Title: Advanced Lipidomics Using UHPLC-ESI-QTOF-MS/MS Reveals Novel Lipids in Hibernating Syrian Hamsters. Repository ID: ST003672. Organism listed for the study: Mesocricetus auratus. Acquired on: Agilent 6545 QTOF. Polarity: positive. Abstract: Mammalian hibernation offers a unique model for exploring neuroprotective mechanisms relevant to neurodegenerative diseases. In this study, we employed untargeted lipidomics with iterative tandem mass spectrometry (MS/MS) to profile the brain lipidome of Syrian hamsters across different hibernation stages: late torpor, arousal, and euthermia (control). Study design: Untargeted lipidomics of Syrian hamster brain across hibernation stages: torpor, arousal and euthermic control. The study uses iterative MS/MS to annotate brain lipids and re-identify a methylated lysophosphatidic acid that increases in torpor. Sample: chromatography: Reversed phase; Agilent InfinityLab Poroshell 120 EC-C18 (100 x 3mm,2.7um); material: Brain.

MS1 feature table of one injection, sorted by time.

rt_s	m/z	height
891	399.3575	3.6e2
891	589.5306	3.6e2
891	393.0085	3.5e2
891	325.2298	2.8e2
892	905.8268	7.9e2
892	931.8435	4.2e2
892	267.0165	4.2e2
892	400.3444	3.6e2
892	864.8012	3.3e2
893	859.7151	5.7e2
893	226.9883	5.2e2
893	768.9858	4.3e2
893	581.5623	2.6e2
894	572.9907	5.0e2
894	456.2854	4.9e2
894	449.3946	4.5e2
894	844.7441	3.2e2
895	838.7841	1.3e3
895	696.6498	4.1e2
895	629.0006	4.1e2
896	112.0953	9.2e2
896	924.0134	3.8e2
897	370.9916	4.0e2
897	752.9889	3.3e2
897	837.7663	3.1e2
898	142.1405	5.5e2
898	423.3365	4.8e2
899	157.1410	4.5e2
899	243.9778	3.9e2
899	452.9937	3.9e2
899	140.1429	3.8e2
899	686.9824	2.8e2
899	605.4539	3.8e2
900	764.5733	5.5e2
900	226.9998	3.4e2
900	851.7803	3.1e2
900	327.3814	4.4e2
900	537.3949	4.3e2
900	150.1124	3.9e2
900	549.5078	3.6e2
900	419.2749	3.2e2
901	216.9593	4.4e2
901	128.1256	4.3e2
901	654.9940	3.3e2
901	465.0295	2.8e2
902	660.9894	4.5e2
903	948.9409	4.5e2
903	428.3752	3.5e2
905	377.0146	3.8e2
906	562.9919	7.6e2
906	214.2530	7.2e2
906	100.1123	6.2e2
906	363.3100	4.2e2
906	393.0096	3.7e2
907	370.9912	3.8e2
907	752.9904	3.1e2
907	126.1106	1.1e3
907	294.2062	4.4e2
907	623.6167	4.0e2
907	837.7651	2.6e2
908	198.9933	4.9e2
908	419.3155	3.8e2
908	350.3260	3.4e2
908	924.0132	3.0e2
908	450.3409	2.9e2
908	251.1844	2.5e2
908	256.9770	2.9e2
910	178.1330	4.4e2
910	465.0290	3.6e2
910	169.1326	3.4e2
910	227.1746	3.3e2
910	880.8248	2.2e2
911	946.8623	9.8e2
911	1023.8914	4.2e2
911	143.1258	3.4e2
911	372.3198	3.1e2
911	150.1122	2.9e2
911	608.3847	2.9e2
911	421.0040	8.1e2
911	784.9797	4.9e2
911	904.8335	4.8e2
911	311.0065	3.7e2
911	166.1586	2.9e2
911	919.8433	1.6e3
911	389.3965	3.3e2
912	591.0236	3.8e2
912	152.1064	3.7e2
912	285.0297	3.5e2
912	133.0858	3.2e2
912	356.3321	2.8e2
913	945.8585	1.3e3
913	878.8159	7.4e2
913	107.9666	4.5e2
913	313.0239	3.4e2
913	899.7439	3.0e2
913	758.9878	3.0e2
914	874.7339	6.3e2
914	385.1781	6.0e2
914	242.2836	5.6e2
914	623.6172	3.6e2
914	172.1149	3.1e2
914	363.3102	2.9e2
915	857.7557	1.0e3
915	131.1623	4.2e2
915	165.9647	3.9e2
915	350.3270	3.5e2
915	519.0029	3.1e2
916	601.4740	4.2e2
916	533.4430	3.2e2
916	493.4216	2.6e2
916	873.7298	1.0e3
916	443.3451	3.4e2
916	752.9897	3.2e2
916	325.2266	3.1e2
916	143.1250	3.0e2
917	395.3564	3.4e2
918	506.3894	5.7e2
918	578.9865	5.4e2
918	128.1253	4.5e2
918	590.4639	4.5e2
918	354.9961	3.7e2
918	238.0928	3.6e2
918	392.2881	7.3e2
918	196.1805	4.8e2
918	216.9592	4.0e2
918	294.2067	3.7e2
918	389.2593	2.7e2
919	589.5299	3.6e2
919	188.9641	2.9e2
920	351.0012	5.7e2
920	157.1403	4.4e2
920	285.3345	3.5e2
920	389.3956	3.0e2
920	496.9842	3.0e2
920	377.0151	2.9e2
921	244.9535	3.8e2
921	171.1567	7.1e2
921	107.9667	4.4e2
921	428.3753	3.7e2
921	686.9825	3.6e2
921	515.0068	3.1e2
921	399.3563	2.6e2
923	323.0064	6.2e2
923	202.2172	3.6e2
923	659.5130	3.5e2
923	465.3877	3.3e2
923	676.9861	2.6e2
923	447.3463	3.5e2
923	370.9903	4.4e2
923	234.1851	4.3e2
923	585.4779	3.4e2
923	356.3334	3.3e2
923	575.0290	2.8e2
925	605.4553	3.8e2
925	364.3422	2.7e2
925	104.1069	5.5e2
926	866.8119	4.2e2
926	157.1386	3.9e2
927	140.1428	3.8e2
927	143.1253	3.7e2
927	377.0130	3.7e2
928	672.5255	4.7e2
928	400.3437	3.9e2
928	419.3156	3.5e2
928	399.3572	3.2e2
929	188.9650	2.5e2
929	588.9851	5.4e2
929	452.9937	4.8e2
929	429.3758	4.6e2
929	294.2063	4.2e2
929	623.6170	3.9e2
929	102.0914	3.5e2
930	541.4502	3.7e2
930	354.9953	3.3e2
930	742.9925	2.6e2
930	128.1258	5.1e2
930	453.3980	4.5e2
930	285.3342	4.1e2
930	752.9909	3.6e2
930	746.5621	3.0e2
930	509.0197	2.5e2
931	129.1098	6.1e2
931	395.3553	3.3e2
931	272.2583	2.8e2
932	276.1441	8.9e2
932	866.8124	3.9e2
932	363.3101	2.9e2
933	267.0168	4.3e2
933	164.9207	3.9e2
933	443.3466	3.3e2
934	185.0134	1.3e3
934	327.0013	4.4e2
934	392.2873	4.4e2
934	210.1969	3.4e2
934	933.8584	3.2e2
934	465.0293	3.2e2
934	696.6484	3.6e2
934	325.2276	3.2e2
935	377.3302	5.7e2
935	216.9590	5.1e2
935	784.9803	3.9e2
935	465.3867	3.5e2
935	686.9827	3.1e2
936	628.9989	3.1e2
936	907.8436	9.1e2
936	372.3221	3.8e2
936	654.9927	3.8e2
936	428.3747	3.6e2
936	522.5973	3.4e2
936	419.3149	3.4e2
936	732.5465	3.2e2
936	575.0288	2.6e2
938	447.3469	3.7e2
938	318.2788	3.3e2
938	357.1468	6.1e2
938	242.0062	4.7e2
938	608.3855	3.5e2
940	152.1435	7.4e2
940	370.9903	3.8e2
940	607.0171	3.8e2
940	509.0193	3.2e2
940	585.4763	3.0e2
940	131.0059	9.8e2
940	465.3616	7.2e2
940	131.1623	5.9e2
940	445.3810	4.6e2
940	226.9931	4.3e2
940	327.3813	5.4e2
943	172.1151	4.5e2
943	423.3354	4.1e2
943	732.5458	3.1e2
944	140.1426	3.1e2
944	196.1814	3.1e2
944	300.9874	2.9e2
945	435.2658	5.1e2
945	395.3559	3.9e2
945	199.1883	3.1e2
945	670.9881	4.9e2
945	107.9662	3.3e2
946	881.5644	4.5e2
946	325.2276	4.0e2
946	242.9743	3.1e2
946	758.9862	2.9e2
946	976.9763	2.8e2
947	428.3745	5.2e2
947	210.1962	3.6e2
948	447.3464	3.3e2
948	366.9955	3.3e2
948	575.4712	2.8e2
948	313.0243	3.2e2
949	429.3772	4.2e2
949	285.3349	4.1e2
949	377.0147	3.4e2
949	421.3623	4.3e2
951	157.1405	5.0e2
951	399.0228	4.3e2
951	356.3332	3.7e2
951	450.3403	2.8e2
951	403.3610	8.8e2
951	400.3444	4.2e2
952	178.1329	3.8e2
952	672.5258	3.7e2
953	388.3174	5.3e2
953	238.0924	4.2e2
954	143.1255	4.1e2
954	515.0073	4.0e2
954	399.3567	3.4e2
954	784.9817	3.4e2
955	198.1850	1.6e3
955	196.1806	5.5e2
955	311.0068	4.1e2
955	493.0251	3.3e2
955	436.9994	6.8e2
955	104.1071	4.6e2
955	244.9543	3.9e2
955	686.9827	3.8e2
955	271.9729	3.5e2
956	332.3311	1.7e3
956	150.1125	4.5e2
956	605.4549	3.1e2
957	389.3962	3.9e2
957	522.5969	3.8e2
957	242.9745	3.2e2
957	300.9883	3.1e2
957	354.9963	2.8e2
958	401.3476	4.4e2
958	423.3366	3.4e2
959	395.3572	3.7e2
959	907.8490	3.7e2
959	594.9812	2.9e2
959	198.9934	5.2e2
959	243.9779	2.9e2
959	399.0217	2.8e2
960	901.7620	1.1e3
960	947.8756	9.4e2
960	906.8477	4.0e2
960	575.0281	3.6e2
961	430.3889	1.8e3
961	885.7867	1.2e3
961	456.2850	4.9e2
961	443.3463	3.0e2
962	327.3816	5.1e2
962	230.2478	4.0e2
963	360.3621	7.0e2
963	172.1152	5.4e2
963	686.9819	3.0e2
964	226.9897	4.1e2
965	238.0943	3.5e2
965	327.0025	3.5e2
965	752.9923	3.0e2
966	285.0300	4.8e2
966	370.3867	3.4e2
966	450.3416	3.1e2
967	118.1229	4.3e2
967	131.1622	4.7e2
968	557.4459	5.5e2
968	585.4775	3.5e2
968	623.6183	3.4e2
968	401.3478	3.2e2
969	615.4864	4.3e2
969	645.4985	3.6e2
969	169.1329	2.9e2
970	605.4546	3.1e2
971	784.9802	3.1e2
972	294.2061	4.5e2
972	591.0232	4.1e2
972	595.5863	3.3e2
972	355.3677	3.2e2
972	234.1853	4.6e2
972	419.3154	3.8e2
972	154.1417	3.7e2
972	403.2336	3.2e2
972	493.4196	2.8e2
974	164.9213	4.6e2
974	393.0078	3.8e2
974	429.3779	3.8e2
974	509.0198	4.6e2
974	752.9902	3.2e2
974	599.4593	2.9e2
974	865.7939	2.7e2
975	537.3946	5.3e2
975	169.9663	3.9e2
975	389.3959	3.3e2
975	433.2861	2.4e2
976	185.1698	3.3e2
976	377.0148	3.2e2
976	575.4701	2.9e2
976	575.0278	2.7e2
976	313.0236	4.9e2
978	431.3925	7.0e2
978	216.9594	5.0e2
978	881.5644	4.3e2
978	601.4739	4.0e2
978	493.0253	3.4e2
978	476.3064	8.9e2
978	935.8751	7.1e2
978	242.2835	3.6e2
978	464.9942	7.2e2
978	605.4550	3.6e2
978	465.3885	3.4e2
979	400.3434	4.3e2
979	300.9884	4.2e2
979	312.3625	4.1e2
979	522.5974	3.5e2
980	505.3863	1.5e3
980	151.0962	5.8e2
980	936.8777	4.7e2
980	196.1807	4.4e2
980	355.3679	3.7e2
980	652.4116	2.7e2
981	202.2167	4.0e2
981	515.0067	3.6e2
981	531.4074	3.1e2
981	594.9809	2.9e2
981	629.0000	2.8e2
982	395.3051	5.1e2
982	395.3569	4.8e2
982	589.5300	3.8e2
982	645.4950	2.9e2
982	399.3560	2.9e2
983	392.2876	3.7e2
983	114.1106	6.8e2
983	428.3761	3.8e2
983	272.2589	3.3e2
983	377.3297	4.9e2
983	169.1333	3.5e2
983	421.3620	3.5e2
983	366.9959	3.1e2
985	453.3979	4.9e2
986	150.1126	4.4e2
986	239.0219	4.0e2
986	194.1182	3.6e2
986	443.3455	3.5e2
986	140.1433	3.5e2
986	129.1103	3.4e2
987	198.9933	5.3e2
987	452.9940	4.8e2
987	479.4054	4.2e2
987	395.3564	3.4e2
988	157.1400	6.1e2
